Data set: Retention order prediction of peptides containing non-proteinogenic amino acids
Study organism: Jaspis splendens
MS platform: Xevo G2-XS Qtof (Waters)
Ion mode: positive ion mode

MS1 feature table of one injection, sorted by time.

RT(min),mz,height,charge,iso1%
0.05,118.943,4.4e2,-,-
0.05,128.950,5.5e2,-,-
0.06,130.967,5.1e2,-,-
0.06,118.939,3.7e2,-,-
0.07,118.944,5.9e2,-,-
0.07,143.959,2.8e2,-,-
0.07,163.974,2.9e2,-,-
0.07,221.082,5.4e2,-,-
0.07,155.988,2.9e2,-,-
0.09,135.945,4.6e2,-,-
0.09,118.938,2.9e2,-,-
0.10,146.934,3.0e2,-,-
0.10,143.955,3.1e2,-,-
0.10,130.971,3.0e2,-,-
0.10,113.964,4.1e2,-,-
0.11,113.960,3.0e2,-,-
0.11,118.942,4.6e2,-,-
0.11,143.964,2.9e2,-,-
0.11,155.985,2.9e2,-,-
0.11,159.968,2.7e2,-,-
0.13,221.084,5.8e2,-,-
0.13,113.970,3.2e2,-,-
0.13,118.941,5.5e2,-,-
0.13,135.944,5.4e2,-,-
0.14,155.986,2.7e2,-,-
0.15,128.951,2.7e2,-,-
0.15,118.945,4.8e2,-,-
0.16,117.931,5.3e2,-,-
0.17,186.957,6.5e2,-,-
0.18,143.957,3.7e2,-,-
0.18,97.975,3.6e2,-,-
0.18,96.966,3.5e2,-,-
0.19,113.961,2.8e2,-,-
0.19,96.961,4.3e2,-,-
0.21,159.967,4.3e2,-,-
0.21,97.976,2.8e2,-,-
0.21,130.965,3.4e2,-,-
0.21,113.965,2.7e2,-,-
0.21,118.947,3.0e2,-,-
0.21,135.946,5.7e2,-,-
0.22,163.936,3.2e2,-,-
0.23,143.956,2.6e2,-,-
0.23,118.945,4.5e2,-,-
0.23,96.957,3.5e2,-,-
0.24,149.931,2.8e2,-,-
0.25,163.944,3.0e2,-,-
0.25,141.968,4.5e2,-,-
0.25,118.940,4.5e2,-,-
0.26,163.940,2.8e2,-,-
0.26,135.945,5.3e2,-,-
0.26,163.936,3.0e2,-,-
0.26,163.975,2.6e2,-,-
0.27,143.958,5.2e2,-,-
0.28,186.954,5.6e2,-,-
0.28,97.964,2.9e2,-,-
0.28,221.083,6.2e2,-,-
0.28,128.950,4.5e2,-,-
0.28,131.948,2.6e2,-,-
0.29,118.946,3.0e2,-,-
0.29,130.965,2.8e2,-,-
0.29,117.941,5.1e2,-,-
0.30,128.948,3.1e2,-,-
0.30,163.975,3.1e2,-,-
0.31,96.957,2.9e2,-,-
0.31,113.964,3.3e2,-,-
0.32,96.963,6.1e2,-,-
0.32,118.941,5.5e2,-,-
0.33,135.942,3.4e2,-,-
0.35,155.986,4.4e2,-,-
0.35,163.939,2.9e2,-,-
0.35,96.961,4.5e2,-,-
0.35,97.976,2.9e2,-,-
0.36,118.946,3.5e2,-,-
0.36,130.965,2.6e2,-,-
0.36,143.959,4.2e2,-,-
0.37,135.946,4.4e2,-,-
0.37,221.082,5.1e2,-,-
0.37,155.005,3.0e2,-,-
0.37,146.936,3.1e2,-,-
0.37,97.973,3.4e2,-,-
0.39,128.951,3.6e2,-,-
0.39,186.953,5.3e2,-,-
0.39,135.943,4.4e2,-,-
0.39,96.967,3.8e2,-,-
0.39,100.935,3.0e2,-,-
0.40,96.960,5.6e2,-,-
0.40,118.947,3.5e2,-,-
0.40,155.993,3.4e2,-,-
0.41,130.967,3.3e2,-,-
0.41,155.986,2.8e2,1,20
0.41,96.965,4.0e2,-,-
0.41,163.941,4.2e2,-,-
0.42,221.086,3.7e2,-,-
0.42,117.947,3.5e2,-,-
0.42,113.966,2.7e2,-,-
0.42,97.972,6.1e2,-,-
0.42,142.963,2.6e2,-,-
0.42,128.951,4.1e2,-,-
0.43,135.948,5.2e2,-,-
0.43,118.938,3.5e2,-,-
0.44,99.969,3.3e2,-,-
0.45,96.961,5.4e2,-,-
0.46,146.934,2.8e2,-,-
0.46,118.949,3.2e2,-,-
0.47,130.968,4.1e2,-,-
0.47,100.933,2.8e2,-,-
0.47,118.944,3.3e2,-,-
0.47,135.942,3.5e2,-,-
0.47,159.974,2.9e2,-,-
0.48,135.947,3.8e2,-,-
0.48,97.973,3.2e2,-,-
0.49,117.944,3.0e2,-,-
0.49,221.081,4.2e2,-,-
0.49,128.948,3.2e2,-,-
0.49,163.939,3.2e2,-,-
0.50,113.963,2.7e2,-,-
0.50,118.940,4.6e2,-,-
0.51,221.084,5.1e2,-,-
0.51,117.941,3.4e2,-,-
0.51,130.967,3.3e2,-,-
0.52,118.943,4.4e2,-,-
0.52,142.960,3.0e2,-,-
0.52,96.962,4.7e2,-,-
0.52,143.957,4.2e2,1,15
0.57,143.958,4.1e2,-,-
0.57,155.981,2.6e2,-,-
0.58,96.960,5.6e2,-,-
0.59,128.953,3.9e2,-,-
0.59,135.950,2.7e2,-,-
0.60,117.931,3.9e2,-,-
0.60,130.966,3.9e2,-,-
0.60,135.942,3.4e2,-,-
0.61,135.946,5.9e2,-,-
0.61,96.968,3.1e2,-,-
0.61,97.975,2.8e2,-,-
0.62,221.086,6.0e2,-,-
0.62,117.939,3.5e2,-,-
0.62,135.952,3.2e2,-,-
0.62,191.971,3.2e2,-,-
0.62,143.958,3.9e2,-,-
0.62,118.941,3.6e2,-,-
0.63,163.940,4.1e2,-,-
0.63,221.082,4.3e2,-,-
0.64,130.963,3.7e2,-,-
0.64,155.002,2.8e2,-,-
0.64,118.946,3.8e2,-,-
0.64,163.944,4.0e2,-,-
0.64,135.941,3.0e2,-,-
0.65,128.951,4.6e2,-,-
0.66,97.962,3.2e2,-,-
0.66,163.974,3.1e2,-,-
0.66,132.958,3.5e2,-,-
0.66,97.975,3.5e2,-,-
0.67,221.084,4.6e2,-,-
0.67,142.964,2.7e2,-,-
0.68,128.951,3.3e2,-,-
0.68,143.957,4.6e2,-,-
0.68,155.986,3.4e2,-,-
0.69,163.937,3.3e2,-,-
0.69,106.991,2.7e2,-,-
0.69,117.936,5.7e2,-,-
0.69,135.945,4.8e2,-,-
0.69,89.466,3.1e2,-,-
0.71,158.006,2.6e2,-,-
0.71,130.965,3.1e2,-,-
0.72,96.963,4.6e2,-,-
0.72,117.937,6.6e2,-,-
0.72,118.942,3.9e2,-,-
0.72,182.902,5.0e2,-,-
0.72,221.080,3.7e2,-,-
0.72,128.948,2.9e2,-,-
0.73,97.970,4.9e2,-,-
0.74,221.084,4.8e2,-,-
0.74,135.941,3.1e2,-,-
0.76,90.981,3.3e2,-,-
0.77,90.976,5.4e2,-,-
0.77,242.926,2.7e2,-,-
0.80,221.091,3.3e2,-,-
0.80,186.958,2.8e2,1,10
0.80,117.934,4.9e2,-,-
0.82,163.941,4.1e2,-,-
0.83,97.965,3.0e2,-,-
0.83,221.080,3.8e2,-,-
0.84,128.950,2.7e2,-,-
0.86,97.974,2.6e2,-,-
0.86,117.931,3.6e2,-,-
0.86,116.109,3.0e2,-,-
0.87,117.935,6.2e2,-,-
0.87,135.944,3.9e2,-,-
0.87,143.960,2.7e2,-,-
0.87,97.968,4.2e2,-,-
0.88,96.960,3.3e2,-,-
0.88,117.940,2.6e2,-,-
0.89,221.083,4.5e2,-,-
0.89,163.937,2.9e2,-,-
0.91,191.975,2.8e2,-,-
0.91,145.935,4.3e2,-,-
0.91,135.944,4.1e2,-,-
0.91,163.944,2.9e2,-,-
0.92,117.934,6.5e2,-,-
0.92,113.967,3.3e2,-,-
0.92,118.943,3.3e2,-,-
0.92,96.963,6.5e2,-,-
0.92,191.971,4.1e2,-,-
0.93,97.968,5.5e2,-,-
0.93,223.078,3.1e2,-,-
0.93,126.970,6.1e2,-,-
0.93,142.966,5.4e2,-,-
0.93,113.964,3.6e2,-,-
0.93,96.966,2.8e2,-,-
0.94,186.951,4.1e2,-,-
0.94,101.943,2.7e2,-,-
0.94,96.959,6.5e2,-,-
0.94,101.939,3.1e2,-,-
0.95,149.960,5.7e2,-,-
0.95,132.957,5.0e2,-,-
0.95,96.964,3.7e2,-,-
0.95,177.995,2.8e2,-,-
0.96,126.969,4.8e2,-,-
0.96,116.105,2.9e2,-,-
0.96,143.959,3.2e2,-,-
0.96,126.972,4.4e2,-,-
0.96,149.964,2.9e2,-,-
0.99,221.084,4.1e2,-,-
0.99,96.960,3.7e2,-,-
1.00,142.965,4.3e2,-,-
1.00,132.957,3.4e2,-,-
1.01,145.928,2.7e2,-,-
1.02,163.979,4.9e2,-,-
1.02,126.971,4.3e2,-,-
1.02,143.960,3.8e2,-,-
1.02,132.957,3.1e2,-,-
1.03,221.087,5.0e2,1,15
1.03,113.964,4.2e2,-,-
1.03,131.947,4.0e2,-,-
1.04,116.107,2.8e2,-,-
1.04,142.962,2.9e2,-,-
1.04,221.083,5.0e2,1,18
1.08,163.981,5.2e2,-,-
1.09,221.085,5.4e2,-,-
1.09,97.969,5.1e2,-,-
1.09,163.974,3.5e2,-,-
1.09,163.972,4.5e2,-,-
1.09,142.965,3.9e2,-,-
1.10,186.957,3.1e2,-,-
1.10,113.962,2.7e2,-,-
1.11,126.970,4.5e2,-,-
1.11,163.978,3.3e2,-,-
1.11,158.959,6.4e2,-,-
1.11,118.941,3.7e2,-,-
1.12,172.975,6.0e2,-,-
1.12,163.975,4.6e2,-,-
1.13,96.959,5.0e2,-,-
1.13,130.966,2.8e2,-,-
1.13,143.956,2.6e2,-,-
1.13,221.082,5.0e2,-,-
1.14,158.969,3.3e2,-,-
1.14,172.973,3.8e2,-,-
1.14,117.930,3.7e2,-,-
1.14,126.973,3.1e2,-,-
1.15,113.966,2.8e2,-,-
1.15,135.945,4.3e2,-,-
1.15,143.958,3.1e2,-,-
1.15,128.960,3.0e2,-,-
1.15,149.962,3.5e2,-,-
1.15,126.969,2.8e2,-,-
1.16,145.940,3.2e2,-,-
1.16,96.961,6.6e2,-,-
1.16,97.968,5.4e2,-,-
1.17,128.954,4.2e2,-,-
1.17,155.986,2.7e2,-,-
1.18,97.973,3.3e2,-,-
1.19,113.963,3.0e2,-,-
1.19,221.085,5.8e2,-,-
1.19,118.943,4.6e2,1,12
1.19,96.963,4.1e2,-,-
1.20,130.967,4.4e2,-,-
1.20,158.970,4.8e2,-,-
1.21,143.955,3.3e2,-,-
1.21,117.937,6.6e2,-,-
1.22,118.939,2.7e2,-,-
1.22,143.959,2.9e2,-,-
1.22,118.943,2.9e2,-,-
1.23,143.955,3.5e2,-,-
1.24,143.968,2.8e2,-,-
1.24,155.987,2.8e2,-,-
1.25,97.973,4.5e2,-,-
1.25,96.963,3.7e2,-,-
1.25,186.956,6.3e2,-,-
1.25,135.951,3.0e2,-,-
1.25,131.951,3.6e2,-,-
1.26,186.965,3.1e2,-,-
1.28,186.954,5.8e2,1,8
1.28,141.971,4.0e2,-,-
1.28,128.950,4.9e2,1,14
1.29,89.939,2.7e2,-,-
1.29,130.967,3.0e2,-,-
1.29,143.959,4.0e2,-,-
1.30,135.944,3.9e2,-,-
1.30,118.942,3.5e2,-,-
1.30,143.955,3.0e2,-,-
1.32,128.955,3.0e2,-,-
1.32,163.939,3.8e2,-,-
1.33,117.931,6.1e2,-,-
1.33,143.958,4.7e2,-,-
1.33,131.949,3.6e2,-,-
1.34,96.957,3.2e2,-,-
1.34,163.975,3.2e2,-,-
1.34,97.966,3.9e2,-,-
1.34,118.945,3.5e2,-,-
1.35,130.965,2.8e2,-,-
1.35,186.969,2.7e2,-,-
1.35,221.082,5.5e2,-,-
1.35,97.975,4.1e2,-,-
1.36,96.961,5.4e2,-,-
1.36,116.105,2.7e2,-,-
1.37,191.972,2.7e2,-,-
1.37,186.958,5.9e2,-,-
1.37,135.945,6.3e2,-,-
1.37,163.937,4.5e2,-,-
1.37,143.959,3.6e2,-,-
1.37,118.942,3.1e2,-,-
1.38,221.085,6.5e2,-,-
1.38,118.940,4.1e2,-,-
1.38,186.954,5.9e2,1,14
1.38,130.972,3.1e2,-,-
1.38,155.989,2.6e2,-,-
1.39,96.963,3.8e2,-,-
1.39,143.959,3.1e2,-,-
1.40,128.956,3.3e2,-,-
1.40,195.911,2.9e2,-,-
1.41,97.972,4.0e2,-,-
1.42,118.942,3.2e2,-,-
1.43,96.959,5.3e2,-,-
1.43,97.968,5.3e2,-,-
1.43,221.084,6.5e2,-,-
1.44,155.985,3.0e2,-,-
1.44,118.942,3.1e2,-,-
1.45,130.966,3.3e2,-,-
1.46,186.959,5.2e2,-,-
1.48,96.966,2.8e2,-,-
1.48,130.963,3.4e2,-,-
1.50,97.974,2.6e2,-,-
1.50,130.968,3.4e2,-,-
1.51,118.038,3.6e2,-,-
1.52,96.962,5.2e2,-,-
1.52,130.964,4.6e2,-,-
1.53,96.961,5.8e2,-,-
1.53,334.004,4.4e2,-,-
1.53,135.951,3.2e2,-,-
1.53,163.940,2.6e2,-,-
1.54,113.965,2.9e2,-,-
1.54,143.962,4.0e2,-,-
1.54,97.969,6.0e2,-,-
1.55,97.973,3.7e2,-,-
1.56,118.941,3.4e2,-,-
1.56,163.937,3.1e2,-,-
1.57,130.965,2.8e2,-,-
1.60,96.961,6.4e2,-,-
1.60,135.949,2.8e2,-,-
1.60,97.966,3.9e2,-,-
1.61,96.957,3.3e2,-,-
1.62,145.936,5.1e2,-,-
1.62,135.942,4.7e2,-,-
1.62,128.949,3.3e2,-,-
1.62,143.962,3.4e2,-,-
1.62,118.041,3.2e2,-,-
1.63,128.952,4.0e2,-,-
1.63,333.996,3.4e2,-,-
1.63,97.972,3.2e2,-,-
1.63,143.957,3.3e2,-,-
1.64,334.006,3.7e2,-,-
1.64,96.958,3.9e2,-,-
1.65,155.986,2.7e2,-,-
1.65,158.968,5.1e2,-,-
1.66,117.932,6.5e2,-,-
1.66,163.940,3.6e2,-,-
1.66,221.084,6.0e2,-,-
1.66,118.944,3.4e2,-,-
1.66,117.938,4.3e2,-,-
1.67,118.036,5.0e2,-,-
1.67,130.966,2.9e2,-,-
1.67,97.968,4.7e2,-,-
1.68,135.945,4.4e2,-,-
1.68,96.965,3.3e2,-,-
1.69,221.087,3.4e2,-,-
1.70,332.991,5.2e2,-,-
1.70,221.082,4.3e2,-,-
1.70,97.970,4.6e2,-,-
1.70,141.964,6.0e2,-,-
1.71,163.937,3.7e2,-,-
1.71,118.034,3.3e2,-,-
1.71,118.942,2.6e2,-,-
1.71,113.962,2.8e2,-,-
1.71,96.968,3.0e2,-,-
1.72,332.991,3.0e2,-,-
1.72,97.967,3.2e2,-,-
1.72,117.932,5.3e2,-,-
1.73,143.958,2.6e2,-,-
1.74,135.943,4.0e2,-,-
